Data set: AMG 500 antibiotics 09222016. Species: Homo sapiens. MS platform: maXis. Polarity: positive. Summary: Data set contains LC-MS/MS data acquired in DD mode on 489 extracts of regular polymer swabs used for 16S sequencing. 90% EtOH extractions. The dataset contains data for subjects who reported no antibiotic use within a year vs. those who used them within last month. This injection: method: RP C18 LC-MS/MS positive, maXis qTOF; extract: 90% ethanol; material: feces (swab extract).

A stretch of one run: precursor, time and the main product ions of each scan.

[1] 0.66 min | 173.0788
95.9403 46
97.9901 61
110.0617 36
126.0558 64
126.9250 50
144.9886 61
147.0491 71
148.9773 95
149.9377 50
150.0144 147
154.9625 59
156.1377 50
164.9845 41
167.9739 30
173.0785 999

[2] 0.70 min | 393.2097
84.0792 17
121.0305 17
131.0815 20
133.0925 29
136.9515 16
148.0596 14
149.0262 18
151.0230 14
201.0598 16
241.0508 14
242.9603 14
246.0424 14
250.9359 18
266.1404 18
297.9252 17
303.1917 16
308.9995 27
329.1819 32
330.1743 15
331.2210 19
335.1723 18
338.2158 18
346.1907 16
347.1847 28
348.1929 23
365.8667 16
391.0654 17
393.2105 999

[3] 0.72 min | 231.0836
84.0833 98
86.0956 69
97.0721 80
114.0645 100
123.0160 54
126.0913 87
147.0890 51
164.9771 60
172.1082 74
184.1362 82
185.0790 31
187.0655 71
206.9832 67
214.0994 69
217.9334 109
231.0842 999

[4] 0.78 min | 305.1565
128.0716 79
133.0839 59
150.9885 41
159.0097 47
165.9391 49
172.1090 55
188.9300 114
197.0692 57
213.8828 67
220.0180 45
226.8908 83
242.0881 55
244.1326 59
247.1076 41
253.8777 39
257.8999 49
263.9001 31
286.0084 63
299.8084 55
303.1425 77
303.1843 61
305.1547 999

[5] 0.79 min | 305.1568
84.0818 102
98.9725 54
159.1028 24
177.0451 44
181.0771 35
198.0219 45
199.1657 37
239.0501 59
240.1400 35
253.0189 67
253.8819 69
263.9010 92
281.9212 45
303.1063 59
303.1336 37
303.1831 55
305.1574 999

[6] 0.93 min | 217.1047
87.9448 35
88.8929 52
107.0640 65
139.0729 40
149.9417 65
156.9578 64
174.0902 41
177.0014 61
182.0863 41
191.1420 78
192.9798 33
202.1200 32
205.9746 36
217.1047 999

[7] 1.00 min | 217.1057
131.9707 66
139.1138 110
168.1089 135
174.1830 91
182.0418 113
193.9512 113
217.1020 999

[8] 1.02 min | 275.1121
82.0414 71
84.0815 57
86.0994 195
132.1031 90
147.1183 57
150.9559 78
154.9957 145
156.9898 40
158.0418 112
163.0717 38
175.0597 78
181.0325 43
201.0313 62
204.1278 57
204.9994 95
206.0983 66
211.9279 64
213.9263 66
228.0983 50
233.0740 62
246.0369 66
249.0124 50
249.9484 55
253.0052 71
275.1114 999

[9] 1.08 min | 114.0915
96.0830 105
114.0914 999

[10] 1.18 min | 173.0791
85.9466 135
110.9764 74
114.0928 51
116.9693 91
122.0152 111
124.9450 98
126.9257 138
128.9838 138
131.9278 203
137.8826 57
146.9945 98
149.9415 230
149.9844 67
150.0145 270
156.0977 135
156.9591 78
167.9555 142
173.0788 999

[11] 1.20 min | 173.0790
84.9613 432
89.0602 165
90.9027 150
99.0062 160
113.0958 141
122.0167 296
128.0507 160
131.9295 257
133.1651 58
136.9347 340
143.9944 141
150.0162 674
173.0769 999

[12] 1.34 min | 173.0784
84.9603 201
86.0959 156
102.9636 123
111.9824 139
117.9464 123
122.0198 311
131.9507 115
150.0144 381
162.0053 131
166.0506 115
169.0499 49
173.0789 999

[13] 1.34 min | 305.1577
117.0588 138
117.9366 162
124.0159 138
146.0515 190
164.9078 214
186.1151 133
194.9720 100
203.9346 128
227.1990 162
235.9937 166
239.8850 95
241.0281 143
247.9154 162
251.9260 176
257.1362 152
263.1165 114
263.7841 100
264.3275 67
265.1320 114
281.9147 128
302.0071 147
303.0883 166
303.1614 157
305.1613 999

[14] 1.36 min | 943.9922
106.9345 125
242.8788 95
363.2720 103
423.9082 107
524.6336 70
531.1630 118
579.1503 70
579.7159 209
641.0561 140
696.7987 129
700.8637 84
709.6639 88
727.9402 110
740.0573 84
778.7327 103
862.6672 48
896.1794 77
903.9728 81
907.4079 55
943.9991 999

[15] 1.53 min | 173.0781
84.9610 469
88.0140 191
90.9048 129
95.0878 339
118.9833 129
122.0150 158
125.9827 96
131.9279 153
143.9969 158
148.9774 201
149.9353 57
149.9587 53
150.0148 421
154.9530 158
167.9519 86
173.0747 999

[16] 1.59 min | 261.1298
199.1709 61
200.0085 61
201.9897 58
214.9293 91
219.1076 82
237.9406 64
261.1302 999

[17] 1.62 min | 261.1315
116.1022 175
131.0814 155
136.9501 55
138.0616 110
140.0563 220
180.9768 90
183.0211 110
190.1367 195
201.2012 120
227.0207 120
261.1329 999

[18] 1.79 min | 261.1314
99.0437 692
129.0539 973
131.0827 435
196.9192 307
216.0997 666
221.0720 615
221.1559 845
225.0775 666
229.1461 999
259.0498 435
259.1108 717

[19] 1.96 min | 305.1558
84.0448 117
98.0575 42
112.9908 106
150.9850 117
175.9922 117
195.9786 128
199.9866 81
206.0090 163
208.8821 89
227.0588 78
227.8825 46
244.1676 103
248.8808 106
263.9064 57
281.8806 124
303.2369 81
305.1587 999

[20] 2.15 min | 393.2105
84.0820 84
120.0831 99
138.9906 89
150.0555 71
152.0225 76
167.0325 91
168.9898 68
169.0188 104
195.1242 101
198.0231 81
218.1525 137
223.0250 91
232.9968 81
239.0547 81
255.8799 132
278.1382 104
310.2346 96
329.1707 71
335.1657 86
341.2507 84
347.1892 266
365.2028 112
375.9753 74
389.1869 74
389.2468 68
391.1591 94
391.1944 147
393.2060 999

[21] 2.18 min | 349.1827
96.0969 78
97.8558 55
123.0426 122
153.0012 61
176.1310 34
199.1677 63
208.2149 63
228.2110 63
232.0902 46
235.0758 50
241.1760 57
248.0590 48
265.7313 32
267.7603 36
275.8664 46
286.1013 55
291.0011 40
301.0313 46
307.2039 115
313.1913 52
349.1807 999

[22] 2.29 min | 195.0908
80.0534 93
83.0586 104
89.0561 93
101.9388 59
117.9841 59
134.0933 48
135.0445 150
136.0478 99
138.0655 446
138.1287 29
162.0968 75
171.0774 131
173.1805 32
195.0889 999

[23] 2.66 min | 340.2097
80.0545 284
87.0433 124
88.0454 31
89.0602 999
90.0640 125
102.0676 310
111.0713 46
122.0609 24
124.0814 221
131.0704 44
133.0854 827
134.0892 36
137.0475 25
146.0948 71
155.0957 69
164.0700 58
167.0692 26
177.1116 248
178.1150 41
179.0978 35
191.0639 25
195.0495 31
199.1295 31
266.1687 36
283.1774 68
285.0668 30
330.1317 32
338.1334 35

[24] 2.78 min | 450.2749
80.0544 165
86.1009 42
87.0432 144
89.0603 999
95.0885 50
102.0676 177
107.0729 49
117.0910 45
124.0829 224
131.0712 44
133.0852 668
134.0885 64
144.0748 82
146.0911 128
155.0996 103
166.0901 118
177.1115 417
188.1012 131
193.0509 229
221.1374 143
224.1234 50
231.1102 43
232.1241 52
237.0728 57
265.1639 95
283.1868 60
285.0900 44
437.2406 45

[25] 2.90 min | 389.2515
80.0540 13
89.0613 52
91.0525 13
93.0716 15
104.9629 14
109.1020 15
121.1036 13
126.0868 17
131.0799 19
147.1145 19
154.0741 16
193.0519 18
201.1113 13
207.0563 17
221.1369 15
223.0892 13
239.1552 18
269.1234 25
277.2176 18
283.2570 13
328.1282 22
329.0938 14
331.2070 14
344.2434 13
379.6826 17
387.1521 31
387.2360 181
389.2516 999

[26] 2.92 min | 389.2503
89.0565 55
97.0672 43
121.1034 38
126.0901 44
129.0727 40
137.0553 41
146.0942 42
147.0643 35
149.0976 74
150.9652 37
153.0631 44
169.0451 36
174.0724 36
182.0832 36
188.1066 44
196.1302 41
209.0681 36
211.0548 43
220.1045 37
245.0440 49
257.0674 38
327.1330 47
357.6613 44
374.0784 39
387.1380 48
387.1997 109
387.2436 158
389.2506 999

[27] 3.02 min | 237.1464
137.9726 32
142.1249 128
149.0262 23
154.1257 26
198.0786 59
209.1655 35
218.1201 48
237.1462 999

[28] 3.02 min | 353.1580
91.0483 58
95.0866 49
99.0840 60
101.0592 364
105.0445 69
121.1071 67
123.1180 51
133.0682 51
145.0998 84
151.1113 57
157.1255 76
163.0265 91
165.0528 99
171.0113 54
229.1374 63
232.0770 52
233.1075 49
236.1542 66
246.1361 63
250.0675 66
269.1433 58
289.1352 94
291.1268 105
293.1348 236
342.1749 49
351.1455 447
351.2108 113
353.1596 999

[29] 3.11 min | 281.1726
81.0318 96
81.0725 171
82.0754 146
110.1069 132
119.0853 85
120.0436 132
121.1019 139
131.0674 167
137.1297 171
141.0892 117
149.0211 78
149.0582 114
165.1282 114
167.0006 92
171.0449 164
187.0554 68
195.0641 78
219.0587 75
236.2395 103
243.2131 96
246.1175 71
262.0756 78
263.1981 85
271.1105 171
279.1786 124
281.1702 999

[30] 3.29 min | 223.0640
99.0819 164
117.0691 87
127.0567 57
135.0405 110
146.9572 150
163.0817 87
182.9147 107
184.9394 107
196.9820 137
199.9771 107
207.0341 94
209.0191 87
210.0221 147
223.0628 999
